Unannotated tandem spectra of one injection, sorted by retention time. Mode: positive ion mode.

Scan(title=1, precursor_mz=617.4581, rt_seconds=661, peak_list=[
    (289.937,2),
    (311.947,2),
    (331.955,2),
    (413.976,3),
    (455.984,4),
    (457.980,2),
    (477.988,4),
    (540.006,9),
    (558.023,5),
    (617.458,100)
])

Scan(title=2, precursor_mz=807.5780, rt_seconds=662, peak_list=[
    (129.098,3),
    (160.085,2),
    (184.073,13),
    (198.089,3),
    (282.014,2),
    (344.200,3),
    (355.203,3),
    (446.236,3),
    (580.123,2),
    (807.576,100)
])

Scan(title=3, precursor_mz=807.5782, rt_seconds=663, peak_list=[
    (102.058,1),
    (109.102,1),
    (129.102,2),
    (159.091,2),
    (184.071,6),
    (194.145,2),
    (223.104,1),
    (641.130,1),
    (805.816,1),
    (807.578,100)
])

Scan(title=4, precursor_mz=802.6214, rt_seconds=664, peak_list=[
    (117.093,61),
    (133.088,53),
    (169.194,94),
    (177.111,87),
    (213.220,65),
    (221.137,42),
    (257.245,81),
    (301.272,100),
    (535.418,44),
    (802.621,36)
])

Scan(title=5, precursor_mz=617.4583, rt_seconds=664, peak_list=[
    (329.961,1),
    (351.959,1),
    (393.973,1),
    (395.964,1),
    (455.986,1),
    (475.993,1),
    (477.984,2),
    (540.005,3),
    (558.012,2),
    (617.458,100)
])

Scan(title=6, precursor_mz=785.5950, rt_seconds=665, peak_list=[
    (120.077,9),
    (133.087,11),
    (160.100,7),
    (169.191,13),
    (173.129,7),
    (177.111,11),
    (184.073,100),
    (257.244,11),
    (301.274,7),
    (363.148,7)
])

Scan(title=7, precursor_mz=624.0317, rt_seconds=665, peak_list=[
    (331.953,2),
    (393.969,4),
    (415.971,3),
    (455.985,3),
    (475.992,4),
    (477.987,5),
    (540.005,12),
    (558.015,5),
    (622.029,100),
    (624.030,3)
])

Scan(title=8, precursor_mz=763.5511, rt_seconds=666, peak_list=[
    (165.981,2),
    (184.073,27),
    (185.010,2),
    (185.077,3),
    (216.112,2),
    (428.165,2),
    (447.286,2),
    (542.718,2),
    (760.583,2),
    (763.551,100)
])

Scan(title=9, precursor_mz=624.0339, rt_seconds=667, peak_list=[
    (393.969,3),
    (415.972,2),
    (455.986,2),
    (475.993,3),
    (477.987,5),
    (540.005,12),
    (558.015,4),
    (622.029,100),
    (624.032,2)
])

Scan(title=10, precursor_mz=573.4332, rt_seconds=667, peak_list=[
    (157.880,2),
    (170.997,2),
    (184.067,2),
    (213.944,2),
    (345.178,2),
    (398.373,2),
    (502.367,2),
    (540.710,2),
    (571.091,3),
    (573.432,100)
])

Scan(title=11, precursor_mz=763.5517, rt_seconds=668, peak_list=[
    (120.082,1),
    (169.060,1),
    (184.073,12),
    (185.076,2),
    (186.077,1),
    (373.943,1),
    (500.133,1),
    (644.592,1),
    (698.519,1),
    (763.551,100)
])

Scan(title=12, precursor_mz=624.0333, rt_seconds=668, peak_list=[
    (393.969,3),
    (455.987,2),
    (475.992,3),
    (477.989,4),
    (540.004,11),
    (558.014,4),
    (622.029,100),
    (624.032,2)
])

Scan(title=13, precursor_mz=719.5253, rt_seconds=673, peak_list=[
    (116.029,1),
    (155.043,1),
    (166.063,1),
    (184.070,2),
    (213.081,1),
    (344.872,1),
    (411.222,1),
    (522.898,1),
    (637.361,1),
    (719.525,100)
])

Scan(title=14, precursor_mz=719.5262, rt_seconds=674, peak_list=[
    (133.083,1),
    (150.064,1),
    (169.197,1),
    (170.201,1),
    (184.072,1),
    (192.090,1),
    (239.239,1),
    (276.216,1),
    (495.990,1),
    (719.526,100)
])

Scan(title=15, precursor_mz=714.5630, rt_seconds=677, peak_list=[
    (117.088,49),
    (127.145,29),
    (133.085,39),
    (169.193,100),
    (175.126,37),
    (213.218,55),
    (221.137,52),
    (257.242,65),
    (301.269,80),
    (714.563,55)
])

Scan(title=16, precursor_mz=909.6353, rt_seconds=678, peak_list=[
    (129.091,3),
    (136.107,2),
    (177.117,2),
    (211.142,2),
    (274.099,2),
    (283.016,3),
    (305.972,3),
    (784.962,3),
    (906.672,3),
    (909.637,100)
])

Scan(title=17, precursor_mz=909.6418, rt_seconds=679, peak_list=[
    (136.074,3),
    (204.081,3),
    (283.012,4),
    (383.196,3),
    (434.181,3),
    (475.213,3),
    (603.647,3),
    (606.390,4),
    (896.447,3),
    (909.643,100)
])

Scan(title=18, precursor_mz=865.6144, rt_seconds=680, peak_list=[
    (99.064,2),
    (113.135,2),
    (188.082,2),
    (310.154,3),
    (311.160,3),
    (535.263,2),
    (573.995,2),
    (579.709,2),
    (739.857,2),
    (865.616,100)
])

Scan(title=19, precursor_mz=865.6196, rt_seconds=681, peak_list=[
    (110.109,1),
    (129.102,3),
    (159.092,1),
    (214.227,2),
    (312.116,2),
    (350.107,1),
    (418.692,1),
    (524.217,1),
    (608.415,2),
    (865.621,100)
])

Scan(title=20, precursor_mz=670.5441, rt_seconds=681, peak_list=[
    (117.090,43),
    (131.104,39),
    (133.085,43),
    (177.112,100),
    (213.217,69),
    (257.246,86),
    (301.275,64),
    (622.027,63),
    (623.031,35),
    (670.551,39)
])

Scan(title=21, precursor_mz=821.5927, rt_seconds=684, peak_list=[
    (115.088,2),
    (125.071,2),
    (163.102,3),
    (184.073,5),
    (329.199,3),
    (333.008,3),
    (630.908,3),
    (634.580,2),
    (819.521,2),
    (821.593,100)
])

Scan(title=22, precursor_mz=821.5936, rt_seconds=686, peak_list=[
    (124.996,1),
    (184.073,3),
    (222.118,1),
    (247.024,1),
    (404.982,1),
    (428.182,1),
    (441.074,1),
    (492.393,1),
    (819.197,1),
    (821.594,100)
])

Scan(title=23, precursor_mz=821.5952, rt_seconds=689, peak_list=[
    (117.087,1),
    (138.061,1),
    (169.193,1),
    (177.112,1),
    (184.076,1),
    (215.167,1),
    (257.240,1),
    (301.283,1),
    (634.582,1),
    (821.596,100)
])

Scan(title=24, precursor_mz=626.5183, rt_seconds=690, peak_list=[
    (169.193,21),
    (213.222,13),
    (233.181,9),
    (301.272,20),
    (541.009,20),
    (542.014,11),
    (559.023,11),
    (560.022,8),
    (623.030,100),
    (624.034,51)
])

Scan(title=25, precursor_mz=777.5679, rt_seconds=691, peak_list=[
    (184.067,3),
    (222.142,1),
    (315.104,1),
    (386.419,1),
    (427.220,1),
    (468.282,1),
    (508.235,1),
    (720.156,1),
    (774.615,1),
    (777.569,100)
])

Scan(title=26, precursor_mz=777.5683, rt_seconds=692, peak_list=[
    (120.087,1),
    (125.016,1),
    (136.074,1),
    (145.104,1),
    (162.904,1),
    (184.072,3),
    (403.160,1),
    (528.732,1),
    (571.248,1),
    (777.569,100)
])

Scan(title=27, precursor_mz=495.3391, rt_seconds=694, peak_list=[
    (169.977,12),
    (178.116,13),
    (278.966,12),
    (289.159,25),
    (313.008,17),
    (333.187,24),
    (369.299,13),
    (377.172,12),
    (406.702,16),
    (495.341,100)
])

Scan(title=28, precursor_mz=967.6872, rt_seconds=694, peak_list=[
    (129.103,4),
    (180.995,4),
    (190.899,3),
    (205.094,4),
    (301.146,3),
    (367.178,4),
    (558.371,4),
    (699.366,4),
    (796.766,4),
    (967.687,100)
])

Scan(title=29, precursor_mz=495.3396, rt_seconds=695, peak_list=[
    (242.892,8),
    (250.181,7),
    (268.938,8),
    (334.192,9),
    (394.755,7),
    (409.697,7),
    (429.281,7),
    (433.240,8),
    (441.208,9),
    (495.340,100)
])

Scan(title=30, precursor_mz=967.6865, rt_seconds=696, peak_list=[
    (213.221,3),
    (327.201,4),
    (371.196,4),
    (390.745,4),
    (395.150,5),
    (466.759,4),
    (535.167,4),
    (855.990,4),
    (964.397,4),
    (967.691,100)
])

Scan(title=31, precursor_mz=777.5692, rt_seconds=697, peak_list=[
    (184.072,1),
    (213.218,1),
    (302.268,1),
    (777.570,100)
])

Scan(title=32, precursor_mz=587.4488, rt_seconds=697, peak_list=[
    (165.025,2),
    (175.031,2),
    (299.138,28),
    (299.199,3),
    (300.141,8),
    (301.144,2),
    (450.964,2),
    (472.818,2),
    (558.012,3),
    (587.449,100)
])

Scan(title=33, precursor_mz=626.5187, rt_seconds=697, peak_list=[
    (289.947,12),
    (301.277,9),
    (331.949,8),
    (415.967,11),
    (477.992,16),
    (478.984,10),
    (480.000,10),
    (541.015,14),
    (623.031,100),
    (624.033,52)
])

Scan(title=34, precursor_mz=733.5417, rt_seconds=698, peak_list=[
    (125.001,2),
    (129.125,3),
    (184.073,54),
    (185.077,3),
    (368.196,2),
    (563.653,2),
    (607.367,2),
    (689.242,2),
    (720.892,2),
    (733.542,100)
])

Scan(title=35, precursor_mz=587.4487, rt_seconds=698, peak_list=[
    (102.056,1),
    (233.761,1),
    (298.141,1),
    (299.139,7),
    (300.143,2),
    (324.768,1),
    (376.122,1),
    (543.896,1),
    (558.015,1),
    (587.449,100)
])

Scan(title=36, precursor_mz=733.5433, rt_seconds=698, peak_list=[
    (177.065,1),
    (184.074,42),
    (185.077,3),
    (319.239,1),
    (464.697,1),
    (496.823,1),
    (515.015,1),
    (537.328,1),
    (730.526,1),
    (733.542,100)
])

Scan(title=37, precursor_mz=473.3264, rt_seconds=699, peak_list=[
    (139.074,16),
    (177.120,13),
    (203.115,14),
    (221.133,15),
    (289.162,16),
    (290.165,21),
    (304.990,14),
    (363.167,15),
    (471.346,22),
    (473.325,100)
])

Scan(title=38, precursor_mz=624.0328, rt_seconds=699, peak_list=[
    (331.953,2),
    (393.971,3),
    (413.977,3),
    (455.987,3),
    (475.992,4),
    (477.988,5),
    (540.006,13),
    (558.015,6),
    (622.030,100),
    (624.035,2)
])

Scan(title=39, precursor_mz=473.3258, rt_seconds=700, peak_list=[
    (129.103,13),
    (133.084,26),
    (252.080,15),
    (277.175,13),
    (289.168,25),
    (290.174,19),
    (333.183,20),
    (389.208,25),
    (400.299,13),
    (473.326,100)
])

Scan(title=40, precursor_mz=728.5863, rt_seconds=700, peak_list=[
    (117.089,83),
    (169.198,51),
    (170.201,46),
    (177.115,66),
    (184.883,38),
    (213.223,54),
    (257.248,100),
    (301.274,52),
    (302.274,53),
    (403.340,49)
])

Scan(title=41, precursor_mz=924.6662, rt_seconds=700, peak_list=[
    (169.190,2),
    (195.002,2),
    (198.123,2),
    (230.116,2),
    (244.092,2),
    (272.004,2),
    (300.111,2),
    (365.976,2),
    (922.000,4),
    (924.665,100)
])

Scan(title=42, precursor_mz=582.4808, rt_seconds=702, peak_list=[
    (144.073,16),
    (147.099,18),
    (169.188,17),
    (257.239,33),
    (285.269,16),
    (299.132,100),
    (300.141,25),
    (315.285,55),
    (382.222,15),
    (558.019,25)
])

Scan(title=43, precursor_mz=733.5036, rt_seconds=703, peak_list=[
    (124.993,1),
    (184.064,10),
    (185.067,1),
    (733.504,100)
])

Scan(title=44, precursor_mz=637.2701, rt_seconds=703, peak_list=[
    (147.109,10),
    (337.005,36),
    (393.065,37),
    (469.091,8),
    (525.151,53),
    (526.154,10),
    (581.211,100),
    (582.214,36),
    (583.212,12),
    (637.272,35)
])

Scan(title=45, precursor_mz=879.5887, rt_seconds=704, peak_list=[
    (110.063,1),
    (164.024,1),
    (169.187,1),
    (214.253,1),
    (240.069,1),
    (265.149,1),
    (305.962,2),
    (545.393,1),
    (591.412,1),
    (879.590,100)
])

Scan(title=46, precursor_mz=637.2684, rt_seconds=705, peak_list=[
    (147.108,10),
    (239.034,9),
    (337.004,39),
    (393.064,38),
    (469.091,9),
    (525.150,42),
    (526.153,11),
    (581.209,100),
    (582.211,27),
    (637.267,25)
])

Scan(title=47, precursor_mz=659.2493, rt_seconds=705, peak_list=[
    (192.986,4),
    (209.110,4),
    (260.979,4),
    (355.123,4),
    (391.142,5),
    (486.118,4),
    (510.714,5),
    (583.217,6),
    (657.469,4),
    (659.250,100)
])

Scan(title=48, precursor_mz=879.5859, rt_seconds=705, peak_list=[
    (109.025,1),
    (207.172,1),
    (305.966,1),
    (337.122,1),
    (381.152,1),
    (430.097,1),
    (476.195,1),
    (528.232,1),
    (564.169,1),
    (879.587,100)
])

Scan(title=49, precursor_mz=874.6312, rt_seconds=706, peak_list=[
    (133.079,44),
    (169.186,50),
    (177.102,73),
    (213.210,56),
    (221.124,34),
    (257.233,100),
    (265.146,38),
    (301.257,70),
    (491.361,32),
    (874.623,39)
])

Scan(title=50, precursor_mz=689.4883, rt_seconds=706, peak_list=[
    (152.047,2),
    (158.959,2),
    (331.198,2),
    (332.190,2),
    (371.725,2),
    (446.084,2),
    (533.829,2),
    (546.138,2),
    (571.743,2),
    (689.488,100)
])

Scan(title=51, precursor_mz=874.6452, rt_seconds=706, peak_list=[
    (117.089,47),
    (161.110,46),
    (169.189,98),
    (177.103,62),
    (213.212,90),
    (221.128,45),
    (257.235,98),
    (301.263,59),
    (491.364,69),
    (874.641,100)
])

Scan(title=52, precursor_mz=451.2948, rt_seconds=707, peak_list=[
    (102.062,15),
    (135.115,17),
    (140.022,14),
    (169.018,26),
    (278.874,14),
    (289.124,15),
    (339.941,14),
    (342.300,17),
    (381.200,21),
    (451.290,100)
])

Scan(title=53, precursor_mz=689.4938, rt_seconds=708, peak_list=[
    (79.046,1),
    (110.068,1),
    (111.117,1),
    (158.963,1),
    (282.142,1),
    (284.800,1),
    (304.269,1),
    (653.744,1),
    (672.761,1),
    (689.494,100)
])

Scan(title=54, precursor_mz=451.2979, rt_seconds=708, peak_list=[
    (113.001,40),
    (141.964,24),
    (141.999,23),
    (151.001,25),
    (170.989,32),
    (264.029,26),
    (351.199,27),
    (395.122,27),
    (449.470,23),
    (451.300,100)
])

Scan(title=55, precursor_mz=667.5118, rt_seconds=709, peak_list=[
    (143.103,7),
    (169.191,26),
    (213.214,15),
    (257.242,12),
    (301.265,19),
    (539.989,14),
    (565.624,8),
    (622.009,100),
    (623.010,16),
    (624.007,9)
])

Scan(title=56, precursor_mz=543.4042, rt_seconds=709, peak_list=[
    (144.101,2),
    (223.948,2),
    (332.070,2),
    (333.167,2),
    (374.989,2),
    (377.204,3),
    (421.232,3),
    (501.332,2),
    (518.374,2),
    (543.404,100)
])

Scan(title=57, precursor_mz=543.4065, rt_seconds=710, peak_list=[
    (177.106,2),
    (318.656,2),
    (319.369,2),
    (377.205,3),
    (378.213,2),
    (419.213,3),
    (421.272,2),
    (511.034,2),
    (540.881,2),
    (543.407,100)
])

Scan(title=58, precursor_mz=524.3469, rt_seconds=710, peak_list=[
    (150.945,7),
    (166.084,5),
    (174.065,5),
    (178.119,5),
    (184.072,5),
    (186.115,7),
    (375.189,7),
    (377.203,9),
    (468.016,5),
    (524.347,100)
])

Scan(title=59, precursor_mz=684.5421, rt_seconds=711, peak_list=[
    (111.115,46),
    (117.087,67),
    (127.145,36),
    (169.190,100),
    (175.126,78),
    (213.215,89),
    (257.237,82),
    (301.266,83),
    (302.267,50),
    (359.301,52)
])

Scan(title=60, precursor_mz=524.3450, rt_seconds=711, peak_list=[
    (332.169,4),
    (333.177,8),
    (334.180,7),
    (346.156,5),
    (371.228,8),
    (375.180,6),
    (377.209,10),
    (378.208,5),
    (433.230,6),
    (524.346,100)
])

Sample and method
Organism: Homo sapiens
Mass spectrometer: maXis
Preparation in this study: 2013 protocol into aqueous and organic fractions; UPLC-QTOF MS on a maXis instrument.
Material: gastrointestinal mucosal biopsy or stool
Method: aqueous extract, maXis
Data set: Human dataset
MassIVE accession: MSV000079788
